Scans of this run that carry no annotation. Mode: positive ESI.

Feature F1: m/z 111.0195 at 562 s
mz,intensity
97.0097,100
106.0144,33
88.0031,24
98.0019,15
100.0086,13
101.0093,11
107.0099,9
94.0620,7

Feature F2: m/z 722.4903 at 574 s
mz,intensity
663.4520,100
685.4387,82
664.4564,56
495.2671,50
496.2750,31
383.1408,24
439.1990,22
607.3878,19
327.0745,17
665.4668,17

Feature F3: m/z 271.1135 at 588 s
mz,intensity
271.1169,100
202.0538,10
254.2341,8
137.0177,7
195.1793,7
269.2325,6
269.1739,5

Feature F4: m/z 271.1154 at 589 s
mz,intensity
271.1158,100
211.1420,16
269.2697,12
84.0785,10
193.0989,9
209.1292,9
159.1853,8
253.1344,8
231.1193,7
225.0962,7

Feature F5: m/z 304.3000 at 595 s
mz,intensity
304.3031,100
212.2389,14
162.9937,6
249.0893,6
129.1011,6
91.0534,6
302.3183,6
80.9467,6
261.0941,5
302.1618,5

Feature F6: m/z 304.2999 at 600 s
mz,intensity
304.3010,100
212.2390,28
91.0518,17
302.3019,6
90.9759,4
181.0117,3
205.1057,3
80.0473,3
151.1504,2
218.8691,2

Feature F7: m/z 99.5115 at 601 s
mz,intensity
97.0083,100
88.0034,41
98.0070,22
88.9999,11
78.9979,5
79.9958,4

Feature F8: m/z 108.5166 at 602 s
mz,intensity
87.0037,100
96.0087,84
97.0078,36
106.0135,27
98.0114,19
105.0136,13
86.0069,7
95.0084,7
77.9995,6
88.0040,6

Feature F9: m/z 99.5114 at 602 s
mz,intensity
97.0083,100
88.0031,37
98.0054,17
89.0007,9
87.0029,7
79.0002,5
96.0092,3

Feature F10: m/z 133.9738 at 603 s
mz,intensity
115.9638,100
133.9735,66
84.9581,34
92.9465,28
74.9374,26
99.0068,18
118.9715,12
129.9483,11
102.9887,9
118.0027,8

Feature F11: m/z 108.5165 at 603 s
mz,intensity
87.0029,100
96.0082,88
105.0127,12
86.0046,10
98.0122,7
77.9970,6
88.0033,5
95.0119,5
97.0090,5
106.0123,4

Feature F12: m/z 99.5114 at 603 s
mz,intensity
97.0083,100
96.0081,63
87.0032,46
88.0022,36
98.0078,12
89.0005,11
77.9962,11
79.9968,5
90.9467,5
78.9994,5

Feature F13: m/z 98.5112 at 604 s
mz,intensity
87.0033,100
96.0083,100
97.0088,31
88.0041,10
77.9992,9
95.0098,4

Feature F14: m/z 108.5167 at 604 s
mz,intensity
87.0031,100
96.0084,59
77.9981,9
105.0132,9
95.0104,7
86.0059,6
90.9460,4
82.9949,3

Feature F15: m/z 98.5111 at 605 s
mz,intensity
87.0030,100
96.0081,91
97.0086,10
77.9978,9
90.9457,5
86.0051,5
88.0029,4

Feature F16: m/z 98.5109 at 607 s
mz,intensity
87.0029,100
96.0078,88
77.9972,12
86.0057,6
95.0106,5
97.0081,5

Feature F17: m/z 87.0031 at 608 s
mz,intensity
87.0042,100
84.0132,64
76.9998,38
82.9951,14

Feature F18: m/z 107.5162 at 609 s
mz,intensity
95.0106,100
86.0055,89
87.0028,63
77.0016,60
96.0077,42
88.9313,14
84.0147,13
88.0204,12
99.9474,11
90.9035,8

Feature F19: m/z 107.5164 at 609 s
mz,intensity
86.0057,100
95.0103,59
96.0095,46
87.0024,40
93.0199,38
104.0135,18
95.0298,13
88.9310,9
75.0070,7
77.0017,7

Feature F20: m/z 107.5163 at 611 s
mz,intensity
86.0046,100
95.0104,96
96.0080,55
87.0029,38
104.0154,20
101.0196,11
99.0224,8
98.0152,7
86.0271,7
93.0205,6

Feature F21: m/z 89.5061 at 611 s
mz,intensity
87.0029,100
77.9978,15

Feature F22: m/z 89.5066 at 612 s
mz,intensity
87.0031,100

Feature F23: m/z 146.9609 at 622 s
mz,intensity
128.9493,100
123.9634,23
146.9593,23
117.0565,16
100.0857,16
128.0533,14
130.0872,12
123.0364,11
131.0451,10
133.0700,9

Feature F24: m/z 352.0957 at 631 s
mz,intensity
329.0782,100
311.0630,25
331.9131,19
327.0804,16
242.9258,14
275.0983,13
74.9262,13
265.0496,12
165.1514,11
198.9677,11

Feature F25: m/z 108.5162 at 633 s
mz,intensity
87.0031,100
96.0080,40
105.0118,9
95.0077,7
86.0038,7
86.9713,4
81.0343,4
79.9424,4
106.0036,4
85.0214,4

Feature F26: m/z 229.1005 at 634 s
mz,intensity
181.9508,100
186.9546,96
204.9667,96
163.9398,54
181.0955,54
90.9456,27
128.9543,26
163.9641,25
113.9642,23
105.9297,22

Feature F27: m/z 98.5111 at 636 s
mz,intensity
96.0086,100
87.0027,67
77.9947,14
90.9443,13
96.9999,12
89.0005,11
90.0973,11

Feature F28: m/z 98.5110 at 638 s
mz,intensity
96.0085,100
87.0018,92
91.9340,12
95.9522,10
87.0989,9
90.9482,9
96.1155,5
97.0096,4

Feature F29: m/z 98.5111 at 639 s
mz,intensity
96.0073,100
87.0033,86
86.0046,15
90.9449,12
88.0042,8

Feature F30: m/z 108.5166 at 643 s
mz,intensity
87.0030,100
96.0078,67
77.9967,20
82.9961,10
95.8961,8
105.0133,8
99.0103,6
89.9376,5
88.0600,4

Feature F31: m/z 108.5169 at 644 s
mz,intensity
87.0023,100
96.0063,60
95.0112,21
78.0029,10
105.0154,9
96.0245,8
86.0050,7
97.8665,6
96.0409,5
81.9313,5

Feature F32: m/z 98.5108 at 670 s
mz,intensity
87.0036,100
96.0070,84
94.0645,18
77.9964,10

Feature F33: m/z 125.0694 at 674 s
mz,intensity
125.0693,100
84.9596,23
83.0104,8
84.0792,6

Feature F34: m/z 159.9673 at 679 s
mz,intensity
159.9661,100
113.9622,93
90.9473,77
128.9464,63
120.0574,51
137.0345,49
146.9587,33
126.9689,32
135.9427,28
117.9612,28

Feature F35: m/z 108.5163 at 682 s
mz,intensity
87.0038,100
96.0090,53
77.9973,29
86.0009,26
99.9472,17
95.0093,15
88.0066,12

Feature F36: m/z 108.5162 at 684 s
mz,intensity
87.0029,100
96.0076,74
95.0129,13
77.9970,10
105.0176,9
107.0106,7
98.9545,6
99.9478,5
90.8996,4

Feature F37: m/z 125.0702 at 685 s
mz,intensity
125.0695,100
81.0295,8

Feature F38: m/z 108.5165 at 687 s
mz,intensity
87.0032,100
96.0085,95
98.9379,21
105.0097,18
77.9963,18
103.9932,13
95.0109,11
99.9654,9

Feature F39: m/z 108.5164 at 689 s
mz,intensity
96.0069,100
87.0021,76
77.9988,17
105.0131,16
86.0017,12
89.9409,11

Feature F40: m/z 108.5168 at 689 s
mz,intensity
87.0027,100
96.0079,45
82.9930,10
77.9967,9
86.0044,9
91.9999,8
97.0855,4

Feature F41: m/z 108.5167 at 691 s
mz,intensity
87.0033,100
96.0068,63
105.0150,14
86.0017,7
95.0119,7
77.0014,6
106.0121,6
85.0054,6

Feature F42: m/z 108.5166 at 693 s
mz,intensity
96.0068,100
87.0041,81
77.9941,26
95.0100,19
105.0139,19
98.0133,15
94.0125,14
96.0479,9
105.1219,7

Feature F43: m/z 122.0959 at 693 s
mz,intensity
105.0691,100
122.0927,31

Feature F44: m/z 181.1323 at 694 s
mz,intensity
164.0676,100
153.1417,66
156.0607,66
140.9530,55
148.9546,55
135.0805,45
120.0817,43
135.0676,41
148.0863,40
113.9596,26

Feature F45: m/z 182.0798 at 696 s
mz,intensity
182.0829,100
164.0703,22
159.9672,21
127.1207,19
87.0852,14
151.0413,13
156.1208,13
155.1174,11
123.0878,11
170.0493,10

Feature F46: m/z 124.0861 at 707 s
mz,intensity
124.0862,100
88.5245,13

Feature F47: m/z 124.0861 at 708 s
mz,intensity
124.0869,100
115.9616,7

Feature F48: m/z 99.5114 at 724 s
mz,intensity
97.0079,100
88.0012,21
97.9972,19
78.9984,13

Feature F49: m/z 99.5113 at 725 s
mz,intensity
97.0100,100
88.0036,39
87.0039,18
98.0044,14
92.9466,7
89.9480,6
79.9966,6
97.9890,4

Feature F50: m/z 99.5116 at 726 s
mz,intensity
97.0085,100
88.0032,52
89.0005,9
78.9998,7
98.0039,4

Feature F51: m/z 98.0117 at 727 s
mz,intensity
88.0045,100
98.0142,38

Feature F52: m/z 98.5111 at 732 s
mz,intensity
96.0082,100
87.0032,67
77.9952,16
88.9995,12
97.0085,11
88.0011,10
83.9997,7
90.9414,6

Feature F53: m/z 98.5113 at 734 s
mz,intensity
87.0031,100
96.0079,92
97.0082,31
88.0010,15
95.0081,11
88.0207,11
89.9499,7
88.9502,4

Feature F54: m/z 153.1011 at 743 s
mz,intensity
153.1036,100
140.0418,15
135.0907,13
123.0910,12
91.0557,11
139.9784,10
139.0013,8
110.0106,8
148.9679,8
109.0022,7

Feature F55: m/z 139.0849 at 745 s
mz,intensity
139.0847,100
121.0764,28
109.0750,12
111.0892,6
122.0829,6
117.0354,6
116.9688,5
110.0681,4
127.0273,4
126.0474,4

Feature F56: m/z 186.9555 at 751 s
mz,intensity
181.9500,100
161.0689,75
118.9398,74
128.9628,50
184.0803,42
173.0767,39
159.9635,35
164.9854,34
163.9396,31
146.9320,28

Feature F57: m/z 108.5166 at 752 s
mz,intensity
87.0031,100
96.0070,13
105.0130,12
98.0031,11
82.9985,9
77.9969,8
97.0075,8
95.9943,7
100.0322,7

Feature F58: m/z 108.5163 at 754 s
mz,intensity
87.0040,100
96.0072,56
95.0102,9
106.9628,6
105.9907,5
82.0646,4
86.0001,3

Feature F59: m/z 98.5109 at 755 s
mz,intensity
87.0014,100
96.0074,63
88.0204,27
77.9988,12
88.9512,5
87.8678,4

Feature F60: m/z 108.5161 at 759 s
mz,intensity
87.0028,100
96.0093,99
77.0001,15
88.0036,14
87.0652,12
95.9640,12
88.9305,12
106.0101,12
90.9006,11
96.1049,11

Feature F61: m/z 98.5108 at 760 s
mz,intensity
87.0032,100
96.0088,55
88.0255,20
86.0059,15
88.0056,13

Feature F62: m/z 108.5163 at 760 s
mz,intensity
87.0015,100
77.9986,31
96.0067,30
95.0436,19
99.9537,14
86.0051,13
106.0166,13

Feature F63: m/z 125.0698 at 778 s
mz,intensity
125.0725,100
97.0770,37
107.0582,12
84.9588,10

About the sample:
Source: Escherichia coli
Acquired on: maXis 4G
This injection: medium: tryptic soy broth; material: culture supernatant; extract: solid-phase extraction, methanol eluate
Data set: AMG Bloom Attack
MassIVE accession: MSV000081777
